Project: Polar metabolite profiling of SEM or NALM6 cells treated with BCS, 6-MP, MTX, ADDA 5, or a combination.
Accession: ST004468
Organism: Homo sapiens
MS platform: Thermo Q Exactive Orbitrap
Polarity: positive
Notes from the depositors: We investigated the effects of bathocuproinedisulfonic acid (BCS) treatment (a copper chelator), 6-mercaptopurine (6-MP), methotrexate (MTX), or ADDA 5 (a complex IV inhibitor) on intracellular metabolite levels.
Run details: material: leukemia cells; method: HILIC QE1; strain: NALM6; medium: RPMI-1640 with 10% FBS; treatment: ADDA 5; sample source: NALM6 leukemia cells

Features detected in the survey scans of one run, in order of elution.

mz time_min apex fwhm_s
430.000 4.61 1.5e5 84
610.983 4.61 1.5e5 29
140.016 4.61 9.3e4 38
435.938 4.61 7.4e4 17
72.068 4.64 3.4e5 19
206.102 4.64 1.0e5 30
198.149 4.64 7.6e4 16
326.105 4.64 6.0e4 13
395.995 4.67 5.6e5 86
206.066 4.67 3.1e5 45
413.021 4.67 2.5e5 124
124.094 4.67 2.2e5 17
124.102 4.67 1.2e5 27
286.098 4.67 1.1e5 13
213.159 4.67 8.2e4 70
170.117 4.67 8.0e4 16
257.113 4.67 5.9e4 14
150.102 4.67 5.9e4 13
112.052 4.67 5.7e4 11
313.118 4.67 5.3e4 16
417.003 4.69 6.9e5 75
240.069 4.69 5.0e4 13
187.180 4.72 3.4e5 13
284.098 4.72 1.9e5 19
830.902 4.72 1.1e5 24
138.091 4.72 7.2e4 10
191.027 4.72 6.0e4 11
266.088 4.75 5.1e5 21
211.071 4.75 3.6e5 27
247.093 4.77 1.5e5 14
130.069 4.77 9.9e4 16
479.032 4.77 9.7e4 48
379.976 4.80 5.3e5 46
413.983 4.80 3.7e5 60
453.016 4.80 8.0e4 16
304.051 4.83 1.1e5 56
417.996 4.83 1.0e5 19
238.082 4.83 1.0e5 22
302.247 4.83 6.9e4 11
354.227 4.83 6.3e4 16
194.117 4.83 6.3e4 11
81.017 4.83 6.0e4 11
413.976 4.85 3.6e5 81
126.093 4.85 3.4e5 32
87.100 4.85 2.4e5 25
121.076 4.85 7.8e4 14
103.500 4.85 7.6e4 54
139.074 4.88 4.4e5 6
124.096 4.88 4.3e5 6
163.097 4.88 3.7e5 10
365.997 4.88 3.5e5 18
276.071 4.88 2.6e5 35
127.050 4.88 2.5e5 16
241.063 4.88 2.5e5 29
269.076 4.88 1.2e5 16
413.960 4.88 9.8e4 10
338.018 4.88 8.6e4 16
123.100 4.88 8.6e4 14
398.977 4.91 6.7e5 10
345.086 4.91 4.9e5 8
246.060 4.91 4.3e5 8
431.093 4.91 2.7e5 10
199.983 4.91 2.6e5 24
348.064 4.91 1.9e5 16
561.073 4.91 1.6e5 13
511.021 4.91 1.4e5 8
323.087 4.91 1.4e5 11
217.118 4.91 1.0e5 30
245.076 4.93 6.2e5 10
285.071 4.93 4.8e5 11
359.108 4.93 2.7e5 16
385.069 4.93 2.6e5 69
200.055 4.93 2.1e5 19
341.097 4.93 1.1e5 6
144.982 4.96 6.1e5 22
301.048 4.96 5.3e5 18
213.087 4.96 4.7e5 35
217.097 4.96 3.7e5 24
188.055 4.96 3.2e5 25
124.050 4.96 3.1e5 24
229.081 4.96 3.0e5 21
228.134 4.96 2.8e5 25
445.108 4.96 2.7e5 13
146.980 4.96 2.5e5 33
316.066 4.96 2.5e5 14
188.091 4.96 2.1e5 13
225.086 4.96 1.9e5 30
371.000 4.96 1.9e5 19
385.087 4.96 1.5e5 18
591.084 4.96 1.5e5 8
285.107 4.96 1.5e5 41
153.111 4.96 1.4e5 18
358.124 4.96 1.3e5 24
128.045 4.96 1.3e5 19
356.108 4.96 1.3e5 10
254.065 4.96 1.3e5 32
233.113 4.96 1.2e5 13
152.016 4.96 1.2e5 83
272.087 4.96 1.2e5 8
91.107 4.96 1.2e5 33
360.092 4.96 1.1e5 18
209.092 4.96 1.0e5 32
251.102 4.96 9.3e4 21
305.097 4.96 9.0e4 13
319.020 4.99 3.9e5 18
299.123 4.99 3.1e5 22
403.118 4.99 2.7e5 18
187.071 4.99 2.7e5 26
526.021 4.99 2.3e5 10
179.081 4.99 2.2e5 24
335.015 4.99 2.2e5 8
256.081 4.99 1.8e5 99
361.124 4.99 1.6e5 38
185.055 4.99 1.6e5 19
244.093 4.99 1.5e5 19
335.106 4.99 1.4e5 13
230.102 4.99 1.3e5 30
124.098 4.99 1.2e5 61
181.060 4.99 1.2e5 104
258.097 4.99 1.2e5 26
147.091 4.99 1.1e5 152
211.053 4.99 1.1e5 18
172.141 4.99 1.0e5 22
306.081 4.99 8.0e4 10
174.039 4.99 7.9e4 10
460.041 5.01 3.2e5 16
322.093 5.01 2.1e5 8
352.017 5.01 2.0e5 70
209.055 5.01 1.3e5 16
371.277 5.01 1.2e5 45
196.006 5.01 1.2e5 38
207.076 5.01 1.1e5 10
328.175 5.01 1.0e5 13
768.588 5.01 8.8e4 32
362.119 5.01 8.8e4 13
199.144 5.01 8.7e4 60
332.097 5.01 7.3e4 16
140.082 5.04 4.8e5 42
124.124 5.04 3.1e5 18
89.071 5.04 1.3e5 46
317.134 5.04 1.2e5 21
304.102 5.04 1.2e5 67
103.086 5.04 1.1e5 10
289.103 5.04 9.9e4 22
154.097 5.04 9.7e4 18
164.055 5.04 9.5e4 11
181.097 5.04 8.3e4 14
299.087 5.04 8.0e4 14
143.034 5.04 8.0e4 26
130.061 5.07 3.8e5 35
144.081 5.07 2.2e5 35
193.158 5.07 1.2e5 43
227.183 5.07 1.1e5 129
393.290 5.07 1.1e5 8
261.060 5.07 8.5e4 13
197.056 5.07 7.7e4 21
140.034 5.09 6.7e5 18
217.082 5.09 6.5e5 30
227.102 5.09 4.5e5 18
131.081 5.09 3.2e5 30
277.102 5.09 2.8e5 21
245.113 5.09 2.5e5 22
190.071 5.09 2.3e5 37
228.097 5.09 2.0e5 18
128.058 5.09 1.8e5 16
548.228 5.09 1.4e5 120
172.133 5.09 1.4e5 40
350.080 5.09 1.4e5 32
115.061 5.09 1.3e5 6
285.058 5.09 1.2e5 16
163.071 5.09 1.2e5 10
808.583 5.09 1.2e5 22
747.608 5.09 1.1e5 13
145.060 5.09 1.1e5 13
203.055 5.09 1.0e5 16
144.076 5.09 1.0e5 19
133.079 5.09 9.3e4 117
374.362 5.09 9.1e4 66
396.199 5.12 3.1e5 61
331.113 5.12 3.0e5 63
338.157 5.12 2.0e5 53
522.251 5.12 1.7e5 50
234.077 5.12 1.5e5 37
356.167 5.12 1.4e5 79
282.115 5.12 1.4e5 88
211.169 5.12 1.3e5 11
330.336 5.12 1.3e5 69
735.571 5.12 1.3e5 34
312.126 5.12 1.1e5 55
746.568 5.12 1.1e5 35
122.060 5.12 1.1e5 27
313.118 5.12 1.1e5 24
253.081 5.12 1.0e5 14
744.589 5.12 1.0e5 13
301.089 5.12 9.6e4 61
170.117 5.12 9.1e4 19
720.588 5.12 8.8e4 18
299.073 5.12 8.3e4 29
226.071 5.12 7.8e4 16
172.067 5.15 3.7e5 18
140.044 5.15 2.7e5 16
354.227 5.15 1.4e5 55
286.248 5.15 1.2e5 53
166.053 5.15 1.2e5 21
107.065 5.15 1.0e5 13
336.326 5.15 9.3e4 22
155.075 5.15 8.3e4 16
158.068 5.17 7.2e5 18
155.068 5.17 7.1e5 16
86.060 5.17 4.3e5 22
173.055 5.17 3.9e5 29
104.053 5.17 3.9e5 18
137.045 5.17 2.1e5 21
146.060 5.17 2.1e5 18
198.104 5.17 1.8e5 16
157.071 5.17 1.5e5 18
178.050 5.17 1.5e5 63
270.315 5.17 1.5e5 40
215.130 5.17 1.3e5 14
270.060 5.17 1.3e5 45
135.101 5.17 9.6e4 95
298.127 5.17 8.9e4 18
354.152 5.17 7.1e4 10
124.063 5.23 8.7e4 10
359.371 5.23 7.8e4 69
103.086 5.25 1.0e5 11
521.196 5.25 1.0e5 72
216.097 5.25 1.0e5 19
160.097 5.25 1.0e5 75
238.199 5.25 1.0e5 35
244.088 5.25 9.8e4 77
172.141 5.25 9.4e4 64
180.065 5.28 7.1e5 22
160.060 5.28 6.9e5 24
438.220 5.28 4.1e5 79
386.162 5.28 3.2e5 72
852.888 5.28 2.9e5 35
158.117 5.28 2.4e5 34
172.152 5.28 2.2e5 318
410.373 5.28 2.0e5 77
445.382 5.28 1.4e5 69
448.232 5.28 1.4e5 43
192.138 5.28 1.3e5 27
124.039 5.28 1.3e5 93
320.060 5.28 1.3e5 16
286.104 5.28 1.2e5 29
213.098 5.28 1.2e5 40
282.132 5.28 1.2e5 79
202.082 5.28 1.1e5 21
136.112 5.28 1.0e5 64
212.164 5.28 1.0e5 10
332.331 5.28 1.0e5 29
630.048 5.28 8.9e4 29
368.424 5.28 8.4e4 29
681.482 5.28 7.8e4 21
113.034 5.28 7.7e4 16
428.384 5.31 2.0e5 98
154.072 5.31 1.6e5 26
216.075 5.31 1.6e5 21
393.290 5.33 1.2e5 55
176.055 5.33 1.0e5 11
462.361 5.33 9.2e4 55
131.034 5.36 1.4e5 18
242.082 5.36 1.2e5 22
202.180 5.36 1.2e5 77
198.185 5.36 1.0e5 71
516.037 5.36 8.0e4 13
328.175 5.36 6.5e4 13
237.196 5.39 5.0e5 58
341.047 5.39 4.6e5 40
124.093 5.39 4.5e5 18
85.076 5.39 2.8e5 32
119.081 5.39 2.5e5 45
273.107 5.39 2.1e5 45
221.113 5.39 2.1e5 42
199.079 5.39 1.8e5 16
167.045 5.39 1.6e5 45
154.061 5.39 1.3e5 54
101.034 5.39 1.3e5 14
137.034 5.39 1.2e5 31
747.607 5.39 1.1e5 22
87.055 5.39 1.1e5 11
152.070 5.39 1.0e5 22
199.144 5.39 1.0e5 64
124.102 5.39 8.2e4 13
292.114 5.39 6.9e4 24
366.242 5.41 5.5e5 42
444.379 5.41 3.5e5 72
461.358 5.41 3.2e5 79
317.097 5.41 3.2e5 34
138.076 5.41 2.9e5 35
203.139 5.41 2.4e5 21
366.075 5.41 1.3e5 35
117.066 5.41 1.2e5 51
525.280 5.41 1.1e5 64
194.066 5.41 1.0e5 14
456.917 5.41 9.9e4 39
150.026 5.41 9.7e4 59
368.165 5.41 9.5e4 56
309.227 5.41 9.1e4 27
214.082 5.44 2.0e5 22
246.097 5.44 1.7e5 59
853.890 5.44 1.3e5 19
357.021 5.44 9.4e4 29
336.064 5.44 9.4e4 19
278.120 5.44 8.5e4 40
438.124 5.47 3.0e5 24
343.147 5.47 8.4e4 69
143.081 5.49 5.6e5 48
176.091 5.49 4.7e5 24
837.917 5.49 2.8e5 40
241.081 5.49 1.1e5 29
196.071 5.49 1.0e5 14
151.096 5.49 9.1e4 45
225.086 5.52 2.3e5 24
123.055 5.57 4.8e5 26
327.082 5.57 8.2e4 29
320.078 5.57 8.2e4 11
333.092 5.57 7.6e4 21
263.095 5.57 7.5e4 18
200.103 5.57 7.3e4 13
189.087 5.60 5.0e5 22
160.079 5.60 2.4e5 19
309.226 5.60 6.9e4 37
72.044 5.63 3.0e5 34
275.073 5.63 1.2e5 40
118.050 5.63 8.9e4 13
129.066 5.63 8.3e4 16
91.058 5.63 5.3e4 14
205.191 5.65 1.9e5 37
129.102 5.65 1.6e5 22
377.118 5.65 1.2e5 39
148.096 5.65 1.0e5 24
349.124 5.65 1.0e5 16
194.044 5.65 9.5e4 39
485.219 5.65 9.3e4 58
143.045 5.65 7.9e4 27
213.048 5.65 7.9e4 19
197.092 5.65 7.6e4 43
262.092 5.68 6.3e5 51
220.081 5.68 4.2e5 61
410.101 5.68 3.6e5 16
294.081 5.68 2.3e5 10
212.055 5.68 2.2e5 32
410.073 5.68 2.0e5 26
215.066 5.68 1.8e5 34
428.084 5.68 1.7e5 10
240.050 5.68 1.2e5 26
258.060 5.68 1.2e5 26
306.118 5.68 9.1e4 34
316.064 5.68 8.6e4 29
333.128 5.68 8.2e4 18
313.117 5.68 7.7e4 34
433.039 5.68 7.7e4 21
197.055 5.68 7.5e4 16
307.113 5.68 7.2e4 11
130.086 5.68 7.1e4 23
224.055 5.68 6.3e4 16
200.164 5.68 6.0e4 8
289.102 5.71 1.5e5 19
369.018 5.71 8.4e4 26
305.097 5.71 7.0e4 19
322.112 5.71 6.6e4 13
387.165 5.71 6.4e4 19
396.162 5.71 6.1e4 18
177.087 5.73 1.1e5 29
128.107 5.73 6.5e4 15
134.117 5.76 1.9e5 18
210.060 5.76 1.7e5 23
252.047 5.76 1.3e5 24
188.128 5.76 8.0e4 48
152.043 5.76 7.8e4 8
226.070 5.76 7.5e4 27
104.107 5.76 7.0e4 10
175.071 5.76 5.9e4 26
172.116 5.76 5.6e4 11
192.050 5.79 6.4e5 23
160.133 5.79 5.8e5 23
174.039 5.79 5.6e5 18
295.053 5.79 3.4e5 39
218.065 5.79 2.8e5 18
124.051 5.79 2.5e5 13
232.042 5.79 2.1e5 13
276.107 5.79 1.6e5 19
191.066 5.79 1.4e5 34
194.117 5.79 1.4e5 67
180.050 5.79 1.2e5 13
176.055 5.79 9.0e4 18
161.082 5.79 8.6e4 29
214.032 5.79 8.5e4 13
124.071 5.79 8.4e4 34
246.108 5.79 6.9e4 10
194.066 5.79 6.6e4 10
450.933 5.79 6.1e4 11
209.055 5.79 6.0e4 10
415.028 5.82 8.1e4 16
146.044 5.84 4.3e5 15
124.094 5.84 2.5e5 16
150.076 5.84 9.5e4 14
72.081 5.87 4.3e5 19
